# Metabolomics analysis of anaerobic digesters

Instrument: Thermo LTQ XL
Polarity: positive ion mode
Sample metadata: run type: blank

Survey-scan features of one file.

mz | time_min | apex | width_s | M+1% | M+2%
192.052 | 13.82 | 1.1e4 | 10 | - | -
305.087 | 13.82 | 1.1e4 | 13 | - | -
419.277 | 13.82 | 8.6e3 | 8 | - | -
165.109 | 13.84 | 2.8e5 | 4 | - | -
256.949 | 13.84 | 1.7e4 | 15 | - | -
200.042 | 13.84 | 1.7e4 | 16 | - | -
262.042 | 13.84 | 1.3e4 | 21 | - | -
507.328 | 13.84 | 1.2e4 | 10 | - | -
294.929 | 13.85 | 7.5e4 | 71 | - | -
158.985 | 13.85 | 4.5e4 | 4 | - | -
356.473 | 13.85 | 2.6e4 | 4 | - | -
200.015 | 13.85 | 2.1e4 | 4 | - | -
197.955 | 13.85 | 1.6e4 | 35 | - | -
480.280 | 13.85 | 1.6e4 | 33 | - | -
164.099 | 13.85 | 1.2e4 | 13 | - | -
139.990 | 13.85 | 1.1e4 | 29 | - | -
321.131 | 13.85 | 1.0e4 | 12 | - | -
208.557 | 13.85 | 1.0e4 | 17 | - | -
194.623 | 13.85 | 8.3e3 | 12 | - | -
200.019 | 13.87 | 3.7e4 | 8 | - | -
90.526 | 13.87 | 1.9e4 | 12 | - | -
147.097 | 13.87 | 6.1e3 | 10 | - | -
64.015 | 13.90 | 1.5e5 | 4 | - | -
102.033 | 13.90 | 1.4e4 | 10 | - | -
162.989 | 13.90 | 1.2e4 | 7 | - | -
114.893 | 13.90 | 1.1e4 | 5 | - | -
202.056 | 13.90 | 8.8e3 | 5 | - | -
444.103 | 13.90 | 6.6e3 | 5 | - | -
288.118 | 13.91 | 1.1e4 | 8 | - | -
228.494 | 13.91 | 9.9e3 | 7 | - | -
167.110 | 13.91 | 9.6e3 | 36 | - | -
155.154 | 13.91 | 7.4e3 | 9 | - | -
219.006 | 13.91 | 5.8e3 | 6 | - | -
165.109 | 13.93 | 2.8e5 | 8 | - | -
98.975 | 13.93 | 4.4e4 | 14 | - | -
325.073 | 13.93 | 2.3e4 | 4 | - | -
80.993 | 13.93 | 2.0e4 | 10 | - | -
286.121 | 13.93 | 1.9e4 | 14 | - | -
320.979 | 13.93 | 1.3e4 | 17 | - | -
320.523 | 13.93 | 1.2e4 | 12 | - | -
98.000 | 13.93 | 8.8e3 | 6 | - | -
200.009 | 13.93 | 7.8e3 | 7 | - | -
83.060 | 13.93 | 7.2e3 | 4 | - | -
296.927 | 13.94 | 1.1e4 | 19 | - | -
200.010 | 13.94 | 6.6e3 | 6 | - | -
136.940 | 13.96 | 2.0e5 | 60 | - | -
164.104 | 13.97 | 3.1e4 | 26 | - | -
118.086 | 13.97 | 2.9e4 | 12 | - | -
268.098 | 13.97 | 2.0e4 | 8 | - | -
172.908 | 13.97 | 1.0e4 | 7 | - | -
199.180 | 13.97 | 8.2e3 | 6 | - | -
325.073 | 13.99 | 2.5e4 | 21 | - | -
256.951 | 13.99 | 1.7e4 | 36 | - | -
199.001 | 13.99 | 1.3e4 | 34 | - | -
324.061 | 13.99 | 1.0e4 | 27 | - | -
326.068 | 14.00 | 2.5e4 | 14 | - | -
202.019 | 14.00 | 2.0e4 | 28 | - | -
158.986 | 14.00 | 1.6e4 | 17 | - | -
104.107 | 14.00 | 1.5e4 | 6 | - | -
289.112 | 14.00 | 1.3e4 | 12 | - | -
330.897 | 14.00 | 1.1e4 | 6 | - | -
181.031 | 14.00 | 1.1e4 | 12 | - | -
139.991 | 14.00 | 9.2e3 | 8 | - | -
260.957 | 14.00 | 9.2e3 | 12 | - | -
59.047 | 14.00 | 8.7e3 | 6 | - | -
146.094 | 14.02 | 2.6e4 | 11 | - | -
150.094 | 14.02 | 1.8e4 | 38 | - | -
282.013 | 14.02 | 1.2e4 | 34 | - | -
168.122 | 14.02 | 7.5e3 | 11 | - | -
288.117 | 14.03 | 1.4e4 | 19 | - | -
60.057 | 14.03 | 9.8e3 | 27 | - | -
547.403 | 14.03 | 8.1e3 | 13 | - | -
568.332 | 14.05 | 1.2e4 | 10 | - | -
268.103 | 14.06 | 1.5e4 | 44 | - | -
164.121 | 14.06 | 1.5e4 | 12 | - | -
274.274 | 14.06 | 1.3e4 | 15 | - | -
146.099 | 14.06 | 1.2e4 | 8 | - | -
162.989 | 14.06 | 8.8e3 | 8 | - | -
165.109 | 14.09 | 2.8e5 | 13 | - | -
77.071 | 14.11 | 2.0e4 | 16 | - | -
82.970 | 14.11 | 9.8e3 | 18 | - | -
290.513 | 14.11 | 8.6e3 | 11 | - | -
306.264 | 14.11 | 8.1e3 | 10 | - | -
100.112 | 14.11 | 8.1e3 | 22 | - | -
378.322 | 14.11 | 7.6e3 | 9 | - | -
124.086 | 14.11 | 7.2e3 | 15 | - | -
212.087 | 14.12 | 1.1e4 | 30 | - | -
305.087 | 14.12 | 1.0e4 | 13 | - | -
192.544 | 14.12 | 9.5e3 | 6 | - | -
200.018 | 14.14 | 3.5e4 | 4 | - | -
117.113 | 14.14 | 1.5e4 | 8 | - | -
218.974 | 14.14 | 1.1e4 | 15 | - | -
158.002 | 14.14 | 9.1e3 | 16 | - | -
355.991 | 14.14 | 7.9e3 | 7 | - | -
219.022 | 14.14 | 6.4e3 | 12 | - | -
130.058 | 14.14 | 5.6e3 | 6 | - | -
301.984 | 14.17 | 1.0e4 | 12 | - | -
194.622 | 14.17 | 9.0e3 | 30 | - | -
164.095 | 14.17 | 8.2e3 | 4 | - | -
355.945 | 14.17 | 8.0e3 | 11 | - | -
198.483 | 14.17 | 8.0e3 | 6 | - | -
200.945 | 14.17 | 7.9e3 | 8 | - | -
193.142 | 14.17 | 6.6e3 | 9 | - | -
200.015 | 14.18 | 1.7e4 | 14 | - | -
165.116 | 14.18 | 1.2e4 | 27 | - | -
102.034 | 14.18 | 1.0e4 | 15 | - | -
164.106 | 14.20 | 7.4e4 | 8 | - | -
268.097 | 14.20 | 4.6e4 | 4 | - | -
200.018 | 14.20 | 3.9e4 | 8 | - | -
286.107 | 14.20 | 1.3e4 | 5 | - | -
146.980 | 14.20 | 1.1e4 | 20 | - | -
223.010 | 14.20 | 9.5e3 | 8 | - | -
155.154 | 14.20 | 8.9e3 | 13 | - | -
207.159 | 14.20 | 8.3e3 | 4 | - | -
98.975 | 14.21 | 3.6e4 | 6 | - | -
139.988 | 14.21 | 1.1e4 | 68 | - | -
109.076 | 14.21 | 8.5e3 | 24 | - | -
59.047 | 14.21 | 7.3e3 | 12 | - | -
370.295 | 14.22 | 1.5e4 | 30 | - | -
321.131 | 14.22 | 9.2e3 | 15 | - | -
200.034 | 14.24 | 1.1e4 | 25 | - | -
356.940 | 14.24 | 9.9e3 | 8 | - | -
59.073 | 14.24 | 9.0e3 | 20 | - | -
452.918 | 14.24 | 8.2e3 | 12 | - | -
139.987 | 14.24 | 7.4e3 | 18 | - | -
435.252 | 14.25 | 1.4e4 | 5 | - | -
301.008 | 14.25 | 8.0e3 | 7 | - | -
326.065 | 14.27 | 1.8e4 | 12 | - | -
330.897 | 14.27 | 1.2e4 | 14 | - | -
192.052 | 14.27 | 8.8e3 | 9 | - | -
114.893 | 14.30 | 7.8e3 | 17 | - | -
165.109 | 14.31 | 2.5e5 | 4 | - | -
118.086 | 14.31 | 1.9e4 | 12 | - | -
260.957 | 14.31 | 8.6e3 | 9 | - | -
64.015 | 14.33 | 1.8e5 | 82 | - | -
139.999 | 14.33 | 2.0e4 | 21 | - | -
228.493 | 14.33 | 1.4e4 | 6 | - | -
166.116 | 14.33 | 1.0e4 | 14 | - | -
157.997 | 14.33 | 1.0e4 | 27 | - | -
98.000 | 14.33 | 8.3e3 | 26 | - | -
105.042 | 14.33 | 8.0e3 | 5 | - | -
98.975 | 14.34 | 4.4e4 | 7 | - | -
365.157 | 14.34 | 1.0e4 | 7 | - | -
155.154 | 14.36 | 8.1e3 | 16 | - | -
164.049 | 14.37 | 1.7e4 | 108 | - | -
90.526 | 14.37 | 1.6e4 | 12 | - | -
146.980 | 14.37 | 1.3e4 | 27 | - | -
228.001 | 14.37 | 1.2e4 | 11 | - | -
98.965 | 14.37 | 1.1e4 | 23 | - | -
222.026 | 14.37 | 9.0e3 | 12 | - | -
257.977 | 14.37 | 8.4e3 | 20 | - | -
330.337 | 14.40 | 1.1e4 | 29 | - | -
153.090 | 14.40 | 1.0e4 | 41 | - | -
200.018 | 14.42 | 4.4e4 | 13 | - | -
301.984 | 14.42 | 1.6e4 | 13 | - | -
200.043 | 14.42 | 1.5e4 | 12 | - | -
590.425 | 14.42 | 1.5e4 | 43 | - | -
139.990 | 14.42 | 1.4e4 | 11 | - | -
98.965 | 14.42 | 1.0e4 | 12 | - | -
286.108 | 14.42 | 8.5e3 | 4 | - | -
165.109 | 14.43 | 2.9e5 | 13 | - | -
164.106 | 14.43 | 7.7e4 | 11 | - | -
177.007 | 14.43 | 1.6e4 | 26 | - | -
158.987 | 14.45 | 2.5e4 | 3 | - | -
81.520 | 14.45 | 2.3e4 | 8 | - | -
139.990 | 14.45 | 1.5e4 | 67 | - | -
256.953 | 14.45 | 1.4e4 | 12 | - | -
164.115 | 14.46 | 3.3e4 | 18 | - | -
317.989 | 14.46 | 3.2e4 | 67 | - | -
120.966 | 14.46 | 2.4e4 | 7 | - | -
258.972 | 14.46 | 8.6e3 | 16 | - | -
83.060 | 14.46 | 7.6e3 | 9 | - | -
196.937 | 14.46 | 7.0e3 | 7 | - | -
158.012 | 14.48 | 3.6e5 | 36 | - | -
290.512 | 14.48 | 1.1e4 | 4 | - | -
183.061 | 14.51 | 2.2e4 | 31 | - | -
191.022 | 14.51 | 1.4e4 | 17 | - | -
219.013 | 14.51 | 1.3e4 | 13 | - | -
158.993 | 14.51 | 1.3e4 | 11 | - | -
184.045 | 14.52 | 5.1e4 | 28 | - | -
165.116 | 14.52 | 1.4e4 | 58 | - | -
277.105 | 14.52 | 1.2e4 | 7 | - | -
200.036 | 14.52 | 1.1e4 | 13 | - | -
158.981 | 14.52 | 1.1e4 | 15 | - | -
286.122 | 14.52 | 8.6e3 | 7 | - | -
200.019 | 14.54 | 5.5e4 | 12 | - | -
200.042 | 14.54 | 1.9e4 | 13 | - | -
286.120 | 14.54 | 1.6e4 | 7 | - | -
391.284 | 14.54 | 1.2e4 | 28 | - | -
568.332 | 14.54 | 9.7e3 | 29 | - | -
164.126 | 14.54 | 9.7e3 | 8 | - | -
158.002 | 14.54 | 9.3e3 | 12 | - | -
164.116 | 14.55 | 3.6e4 | 7 | - | -
241.528 | 14.55 | 2.8e4 | 18 | - | -
202.056 | 14.55 | 1.3e4 | 31 | - | -
200.009 | 14.55 | 1.2e4 | 6 | - | -
120.966 | 14.57 | 3.0e4 | 7 | - | -
222.005 | 14.57 | 2.3e4 | 17 | - | -
282.013 | 14.57 | 1.9e4 | 27 | - | -
166.116 | 14.58 | 1.1e4 | 14 | - | -
59.047 | 14.58 | 9.1e3 | 5 | - | -
147.098 | 14.58 | 7.6e3 | 10 | - | -
81.988 | 14.60 | 5.7e4 | 26 | - | -
237.979 | 14.61 | 3.6e4 | 105 | - | -
165.050 | 14.61 | 2.7e4 | 21 | - | -
455.348 | 14.61 | 1.9e4 | 25 | - | -
326.067 | 14.61 | 1.5e4 | 12 | - | -
301.008 | 14.61 | 1.3e4 | 44 | - | -
158.012 | 14.62 | 3.7e5 | 10 | - | -
200.026 | 14.62 | 4.5e4 | 37 | - | -
338.968 | 14.62 | 2.8e4 | 33 | - | -
114.893 | 14.62 | 6.2e3 | 11 | - | -
287.116 | 14.64 | 8.2e4 | 7 | 14 | -
83.060 | 14.64 | 7.9e3 | 8 | - | -
165.109 | 14.65 | 2.9e5 | 9 | 9 | -
59.061 | 14.65 | 2.6e4 | 5 | - | -
286.483 | 14.65 | 1.2e4 | 11 | - | -
302.305 | 14.65 | 1.0e4 | 12 | - | -
257.977 | 14.65 | 8.0e3 | 5 | - | -
262.042 | 14.67 | 1.7e4 | 29 | - | -
256.955 | 14.67 | 1.6e4 | 26 | - | -
256.939 | 14.67 | 1.5e4 | 22 | - | -
166.106 | 14.68 | 1.7e5 | 188 | - | -
218.996 | 14.68 | 4.6e4 | 31 | - | -
114.091 | 14.68 | 1.7e4 | 51 | - | -
61.047 | 14.68 | 1.6e4 | 11 | - | -
200.063 | 14.68 | 1.2e4 | 17 | - | -
199.982 | 14.68 | 1.2e4 | 24 | - | -
320.523 | 14.68 | 1.1e4 | 30 | - | -
218.038 | 14.68 | 9.6e3 | 8 | - | -
59.066 | 14.68 | 7.3e3 | 8 | - | -
218.039 | 14.68 | 6.8e3 | 5 | - | -
256.973 | 14.70 | 1.3e5 | 160 | - | -
146.093 | 14.70 | 2.8e4 | 4 | - | -
356.472 | 14.70 | 2.6e4 | 8 | - | -
268.097 | 14.70 | 2.4e4 | 4 | - | -
200.042 | 14.70 | 2.0e4 | 11 | - | -
104.107 | 14.70 | 1.9e4 | 12 | - | -
117.113 | 14.70 | 1.7e4 | 23 | - | -
386.483 | 14.70 | 1.7e4 | 15 | - | -
365.477 | 14.70 | 1.4e4 | 28 | - | -
200.105 | 14.70 | 1.2e4 | 60 | - | -
218.975 | 14.70 | 1.0e4 | 21 | - | -
268.103 | 14.70 | 1.0e4 | 8 | - | -
59.047 | 14.70 | 8.9e3 | 12 | - | -
365.157 | 14.70 | 7.8e3 | 4 | - | -
200.018 | 14.71 | 4.6e4 | 13 | - | -
81.520 | 14.71 | 2.4e4 | 20 | - | -
200.014 | 14.71 | 1.6e4 | 6 | - | -
590.427 | 14.71 | 1.2e4 | 5 | - | -
212.087 | 14.71 | 9.3e3 | 5 | - | -
391.225 | 14.71 | 8.4e3 | 6 | - | -
98.965 | 14.71 | 7.7e3 | 10 | - | -
141.005 | 14.73 | 2.8e4 | 42 | - | -
232.929 | 14.73 | 1.1e4 | 37 | - | -
257.968 | 14.74 | 1.7e4 | 32 | - | -
200.007 | 14.74 | 9.6e3 | 4 | - | -
158.981 | 14.74 | 9.2e3 | 7 | - | -
202.019 | 14.76 | 2.4e4 | 48 | - | -
324.061 | 14.76 | 6.9e3 | 4 | - | -
192.052 | 14.77 | 1.2e4 | 6 | - | -
165.109 | 14.79 | 2.6e5 | 7 | - | -
198.483 | 14.79 | 1.3e4 | 14 | - | -
415.957 | 14.79 | 1.3e4 | 51 | - | -
86.517 | 14.79 | 1.2e4 | 13 | - | -
288.117 | 14.79 | 9.1e3 | 7 | - | -
354.941 | 14.80 | 1.4e5 | 155 | 11 | -
158.985 | 14.80 | 3.2e4 | 8 | - | -
208.558 | 14.80 | 1.5e4 | 47 | - | -
277.105 | 14.80 | 1.0e4 | 18 | - | -
166.116 | 14.80 | 7.2e3 | 12 | - | -
356.472 | 14.82 | 2.9e4 | 10 | - | -
164.140 | 14.82 | 1.3e4 | 12 | - | -
370.295 | 14.82 | 1.2e4 | 8 | - | -
164.096 | 14.82 | 1.0e4 | 11 | - | -
200.063 | 14.82 | 9.7e3 | 6 | - | -
268.103 | 14.82 | 9.1e3 | 11 | - | -
568.332 | 14.82 | 9.0e3 | 8 | - | -
159.988 | 14.82 | 7.5e3 | 5 | - | -
260.044 | 14.83 | 1.9e5 | 99 | - | -
298.994 | 14.83 | 3.3e4 | 35 | - | -
255.989 | 14.83 | 3.1e4 | 57 | - | -
320.978 | 14.83 | 1.9e4 | 22 | - | -
306.996 | 14.83 | 1.6e4 | 5 | - | -
164.121 | 14.83 | 1.4e4 | 12 | - | -
130.058 | 14.83 | 1.0e4 | 9 | - | -
258.971 | 14.83 | 8.3e3 | 8 | - | -
316.001 | 14.85 | 7.6e4 | 75 | - | -
307.488 | 14.85 | 3.2e4 | 20 | - | -
102.034 | 14.85 | 1.8e4 | 31 | - | -
391.284 | 14.85 | 1.5e4 | 21 | - | -
411.321 | 14.85 | 1.2e4 | 6 | - | -
176.139 | 14.85 | 1.2e4 | 8 | - | -
612.359 | 14.85 | 7.1e3 | 8 | - | -
256.964 | 14.86 | 3.2e5 | 72 | - | -
377.007 | 14.86 | 5.9e4 | 70 | - | -
90.525 | 14.86 | 2.7e4 | 5 | - | -
473.991 | 14.86 | 8.5e3 | 16 | - | -
200.945 | 14.86 | 8.1e3 | 18 | - | -
201.071 | 14.86 | 7.4e3 | 12 | - | -
241.049 | 14.88 | 6.2e4 | 94 | - | -
242.087 | 14.88 | 1.8e4 | 17 | - | -
158.002 | 14.88 | 1.1e4 | 8 | - | -
158.979 | 14.88 | 9.5e3 | 4 | - | -
105.042 | 14.88 | 8.0e3 | 10 | - | -
195.123 | 14.88 | 7.8e3 | 9 | - | -
256.950 | 14.89 | 3.2e4 | 8 | - | -
157.999 | 14.89 | 1.3e4 | 14 | - | -
60.057 | 14.89 | 9.9e3 | 34 | - | -
260.957 | 14.89 | 9.5e3 | 9 | - | -
414.953 | 14.91 | 7.9e4 | 64 | - | -
474.974 | 14.91 | 3.5e4 | 58 | - | -
200.032 | 14.91 | 2.3e4 | 22 | - | -
200.036 | 14.91 | 1.1e4 | 17 | - | -
72.879 | 14.91 | 6.8e3 | 14 | - | -
165.109 | 14.92 | 2.8e5 | 4 | - | -
200.019 | 14.92 | 8.2e4 | 7 | - | -
146.094 | 14.92 | 2.5e4 | 5 | - | -
219.012 | 14.92 | 1.1e4 | 7 | - | -
262.042 | 14.92 | 1.1e4 | 8 | - | -
356.940 | 14.92 | 9.5e3 | 9 | - | -
503.376 | 14.92 | 7.6e3 | 10 | - | -
204.016 | 14.94 | 7.2e4 | 91 | - | -
217.049 | 14.94 | 6.8e4 | 98 | - | -
325.073 | 14.94 | 1.7e4 | 20 | - | -
223.010 | 14.94 | 1.6e4 | 48 | - | -
298.493 | 14.94 | 1.5e4 | 22 | - | -
386.484 | 14.94 | 1.4e4 | 8 | - | -
391.224 | 14.94 | 1.2e4 | 20 | - | -
167.110 | 14.94 | 9.7e3 | 6 | - | -
241.529 | 14.95 | 3.4e4 | 9 | - | -
572.942 | 14.95 | 2.2e4 | 35 | - | -
222.026 | 14.95 | 1.4e4 | 20 | - | -
330.337 | 14.95 | 1.2e4 | 15 | - | -
286.106 | 14.95 | 1.0e4 | 7 | - | -
98.975 | 14.97 | 9.3e4 | 4 | - | -
326.066 | 14.97 | 1.1e4 | 10 | - | -
568.332 | 14.97 | 1.0e4 | 5 | - | -
287.117 | 14.98 | 6.8e4 | 33 | - | -
107.031 | 14.98 | 1.5e4 | 37 | - | -
86.517 | 14.98 | 9.9e3 | 16 | - | -
358.012 | 14.99 | 3.9e4 | 53 | - | -
143.994 | 14.99 | 1.7e4 | 7 | - | -
159.015 | 14.99 | 1.5e4 | 33 | - | -
320.523 | 14.99 | 1.2e4 | 24 | - | -
251.043 | 14.99 | 1.1e4 | 19 | - | -
194.622 | 15.01 | 9.7e3 | 22 | - | -
463.302 | 15.01 | 8.4e3 | 11 | - | -
150.094 | 15.02 | 1.3e4 | 40 | - | -
162.989 | 15.02 | 1.1e4 | 51 | - | -
104.107 | 15.02 | 1.1e4 | 10 | - | -
172.907 | 15.02 | 1.0e4 | 19 | - | -
198.950 | 15.04 | 3.1e4 | 59 | - | -
261.047 | 15.04 | 1.7e4 | 32 | - | -
114.091 | 15.04 | 1.6e4 | 53 | - | -
325.073 | 15.04 | 1.3e4 | 5 | - | -
256.959 | 15.04 | 1.0e4 | 5 | - | -
109.076 | 15.04 | 7.9e3 | 8 | - | -
228.494 | 15.05 | 1.6e4 | 32 | - | -
326.068 | 15.05 | 1.4e4 | 20 | - | -
324.061 | 15.05 | 7.7e3 | 7 | - | -
157.976 | 15.05 | 6.9e3 | 7 | - | -
277.478 | 15.07 | 3.4e4 | 42 | - | -
117.114 | 15.07 | 1.2e4 | 9 | - | -
378.010 | 15.07 | 7.5e3 | 5 | - | -
219.006 | 15.07 | 6.8e3 | 7 | - | -
262.042 | 15.08 | 1.3e4 | 17 | - | -
435.250 | 15.10 | 3.2e4 | 45 | - | -
98.974 | 15.10 | 2.5e4 | 7 | - | -
146.980 | 15.10 | 1.4e4 | 31 | - | -
139.992 | 15.10 | 1.2e4 | 18 | - | -
98.000 | 15.10 | 1.2e4 | 8 | - | -
228.002 | 15.10 | 1.1e4 | 41 | - | -
162.005 | 15.10 | 8.6e3 | 9 | - | -
207.488 | 15.11 | 1.2e4 | 6 | - | -
167.110 | 15.11 | 9.4e3 | 7 | - | -
200.014 | 15.13 | 1.8e4 | 8 | - | -
286.120 | 15.13 | 1.3e4 | 12 | - | -
218.974 | 15.13 | 1.1e4 | 37 | - | -
219.012 | 15.13 | 1.1e4 | 7 | - | -
165.109 | 15.14 | 2.6e5 | 6 | - | -
256.948 | 15.14 | 2.1e4 | 25 | - | -
364.091 | 15.14 | 1.1e4 | 6 | - | -
146.093 | 15.16 | 3.5e4 | 9 | - | -
256.952 | 15.16 | 2.6e4 | 17 | - | -
81.520 | 15.16 | 2.0e4 | 17 | - | -
146.099 | 15.16 | 1.4e4 | 19 | - | -
386.483 | 15.16 | 1.1e4 | 7 | - | -
200.032 | 15.17 | 2.3e4 | 16 | - | -
258.971 | 15.17 | 1.4e4 | 12 | - | -
199.941 | 15.17 | 1.3e4 | 95 | - | -
365.158 | 15.17 | 9.8e3 | 12 | - | -
301.008 | 15.17 | 7.7e3 | 12 | - | -
114.893 | 15.17 | 5.9e3 | 5 | - | -
200.026 | 15.19 | 6.9e4 | 16 | - | -
200.019 | 15.19 | 6.0e4 | 14 | 24 | -
219.037 | 15.19 | 3.9e4 | 75 | - | -
191.022 | 15.19 | 2.1e4 | 22 | - | -
256.945 | 15.19 | 1.3e4 | 5 | - | -
98.965 | 15.19 | 9.8e3 | 33 | - | -
